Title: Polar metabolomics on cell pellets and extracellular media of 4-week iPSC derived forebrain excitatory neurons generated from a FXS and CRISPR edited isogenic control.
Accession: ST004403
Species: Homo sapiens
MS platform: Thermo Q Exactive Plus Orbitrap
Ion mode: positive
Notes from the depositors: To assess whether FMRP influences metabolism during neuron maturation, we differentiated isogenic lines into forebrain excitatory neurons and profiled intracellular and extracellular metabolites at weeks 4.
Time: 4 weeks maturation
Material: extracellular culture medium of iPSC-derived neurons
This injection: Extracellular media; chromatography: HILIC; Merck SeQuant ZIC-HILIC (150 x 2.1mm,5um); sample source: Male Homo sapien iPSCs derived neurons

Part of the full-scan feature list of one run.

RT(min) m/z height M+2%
6.83 104.107 6.9e5 -
6.83 129.139 2.1e5 -
6.83 186.124 1.2e5 -
6.85 124.087 5.5e5 -
6.85 262.066 4.0e5 -
6.85 277.083 2.5e5 -
6.88 255.101 2.4e5 -
6.88 155.118 9.9e4 -
6.88 237.196 9.4e4 -
6.88 187.108 8.8e4 -
6.88 174.076 6.8e4 -
6.90 73.077 3.9e5 -
6.90 107.061 3.2e5 -
6.90 105.045 1.6e5 -
6.90 248.027 1.3e5 -
6.90 126.128 8.1e4 -
6.90 169.134 8.0e4 -
6.90 138.103 5.8e4 -
6.93 316.046 1.7e5 -
6.93 200.027 1.3e5 -
6.93 249.087 1.2e5 -
6.93 284.331 8.5e4 -
6.93 219.059 8.0e4 -
6.93 197.129 7.8e4 -
6.93 136.112 7.3e4 -
6.93 119.085 5.8e4 -
6.93 179.126 4.1e4 -
6.95 315.048 2.4e5 -
6.95 205.097 2.2e5 -
6.95 333.169 1.9e5 -
6.95 684.201 8.6e4 -
6.95 582.272 7.5e4 -
6.95 221.074 7.3e4 -
6.95 87.056 7.2e4 -
6.95 249.061 5.8e4 -
6.97 137.082 1.1e5 -
6.97 103.087 7.5e4 -
6.97 144.081 7.3e4 -
7.00 343.190 2.0e5 -
7.00 150.055 1.2e5 -
7.00 174.112 1.1e5 -
7.00 168.946 9.1e4 -
7.00 192.087 8.6e4 -
7.00 165.068 8.5e4 -
7.00 157.170 8.4e4 -
7.00 360.180 8.0e4 -
7.00 398.232 5.6e4 -
7.02 144.982 5.4e5 -
7.02 139.018 4.5e5 -
7.02 89.108 3.0e5 -
7.02 146.980 2.8e5 -
7.02 137.071 1.1e5 -
7.02 758.221 7.4e4 -
7.02 400.244 6.9e4 -
7.02 194.045 6.3e4 -
7.02 168.102 6.3e4 -
7.02 218.076 5.6e4 -
7.02 326.280 5.3e4 -
7.02 313.176 4.9e4 -
7.02 179.118 4.6e4 -
7.05 163.110 5.1e5 -
7.05 102.092 4.5e5 -
7.05 116.067 1.6e5 -
7.05 148.043 1.2e5 -
7.05 180.044 9.0e4 -
7.05 185.092 8.7e4 -
7.05 122.007 8.2e4 -
7.05 280.169 6.5e4 -
7.05 112.059 4.8e4 -
7.07 162.107 7.3e5 -
7.07 101.108 2.8e5 -
7.07 144.928 2.7e5 -
7.07 416.373 2.4e5 -
7.07 103.039 1.9e5 -
7.07 162.092 1.6e5 -
7.07 388.342 1.3e5 -
7.07 97.992 1.2e5 -
7.07 160.133 1.2e5 -
7.07 183.160 1.1e5 -
7.07 163.133 1.1e5 -
7.07 167.154 1.1e5 -
7.07 708.510 7.4e4 -
7.07 186.944 7.3e4 -
7.07 164.092 7.1e4 -
7.07 436.342 6.6e4 -
7.07 159.157 6.4e4 -
7.07 164.081 6.2e4 -
7.07 97.085 5.9e4 -
7.07 205.086 5.7e4 -
7.07 225.123 5.5e4 -
7.07 199.087 4.6e4 -
7.09 173.092 2.5e5 -
7.09 198.088 1.1e5 -
7.09 161.096 8.2e4 -
7.09 140.071 6.4e4 -
7.09 104.037 5.9e4 -
7.09 611.184 4.2e4 -
7.12 123.041 7.0e5 18
7.12 124.087 6.4e5 -
7.12 164.067 5.3e5 -
7.12 162.099 1.6e5 -
7.12 134.118 8.7e4 -
7.12 311.269 7.5e4 -
7.12 203.053 7.5e4 -
7.12 201.160 6.6e4 -
7.14 326.090 1.7e5 -
7.14 124.040 8.7e4 -
7.14 126.103 6.5e4 -
7.14 94.046 6.2e4 -
7.14 453.343 5.9e4 -
7.17 188.035 4.3e5 -
7.17 284.197 2.0e5 -
7.17 428.275 1.8e5 -
7.17 210.017 1.8e5 -
7.17 147.022 1.4e5 -
7.17 339.264 1.3e5 -
7.17 119.086 8.0e4 -
7.17 84.056 6.0e4 -
7.17 284.961 4.7e4 -
7.17 358.233 3.7e4 -
7.19 181.008 2.2e5 -
7.19 211.019 1.4e5 -
7.19 247.129 1.1e5 -
7.19 175.108 9.0e4 -
7.19 164.082 6.5e4 -
7.19 74.024 5.7e4 -
7.19 133.076 5.5e4 -
7.19 126.895 5.3e4 -
7.19 115.070 5.2e4 -
7.22 149.027 2.4e5 -
7.22 186.160 8.2e4 -
7.22 124.898 5.7e4 -
7.22 155.107 5.1e4 -
7.22 175.098 4.9e4 -
7.24 220.064 1.8e5 -
7.24 168.049 1.0e5 -
7.24 123.092 7.8e4 -
7.24 199.083 7.6e4 -
7.24 121.975 6.9e4 -
7.24 101.116 6.4e4 -
7.26 113.071 3.5e5 -
7.26 107.061 3.3e5 -
7.26 277.083 1.5e5 -
7.26 257.153 9.8e4 -
7.26 292.035 9.1e4 -
7.26 100.040 7.3e4 -
7.26 247.058 5.5e4 -
7.26 299.065 5.3e4 -
7.26 353.021 5.1e4 -
7.29 143.118 7.5e4 -
7.29 309.999 4.9e4 -
7.31 316.100 6.0e5 -
7.31 282.118 2.2e5 -
7.31 338.082 2.2e5 -
7.31 112.076 1.7e5 -
7.31 127.050 1.5e5 -
7.31 212.104 1.3e5 -
7.31 284.164 1.2e5 -
7.31 182.033 1.2e5 -
7.31 202.108 7.2e4 -
7.31 313.176 7.0e4 -
7.31 200.128 6.1e4 -
7.31 149.129 5.2e4 -
7.31 116.090 4.8e4 -
7.31 702.213 3.7e4 -
7.33 247.092 1.4e5 -
7.33 192.066 1.0e5 -
7.33 203.103 9.3e4 -
7.33 212.081 7.8e4 -
7.33 178.035 5.9e4 -
7.33 173.165 5.8e4 -
7.33 156.080 4.8e4 -
7.36 230.102 4.5e5 -
7.36 258.097 4.4e5 -
7.36 222.097 2.3e5 -
7.36 240.109 1.7e5 -
7.36 174.076 1.3e5 -
7.36 73.529 1.3e5 -
7.36 156.984 1.2e5 -
7.36 204.087 1.2e5 -
7.36 200.008 7.8e4 -
7.36 190.071 6.5e4 -
7.36 348.070 5.6e4 -
7.36 152.057 3.9e4 -
7.38 214.099 2.0e5 -
7.38 128.107 1.5e5 -
7.38 138.055 9.6e4 -
7.38 146.060 8.2e4 -
7.38 351.025 6.9e4 -
7.38 135.092 5.9e4 -
7.38 208.082 5.1e4 -
7.38 663.453 5.0e4 -
7.41 338.050 4.7e5 -
7.41 165.076 4.3e5 -
7.41 446.053 4.1e5 -
7.41 499.057 4.0e5 -
7.41 709.073 2.9e5 -
7.41 177.044 2.4e5 -
7.41 448.051 2.2e5 -
7.41 497.060 2.2e5 -
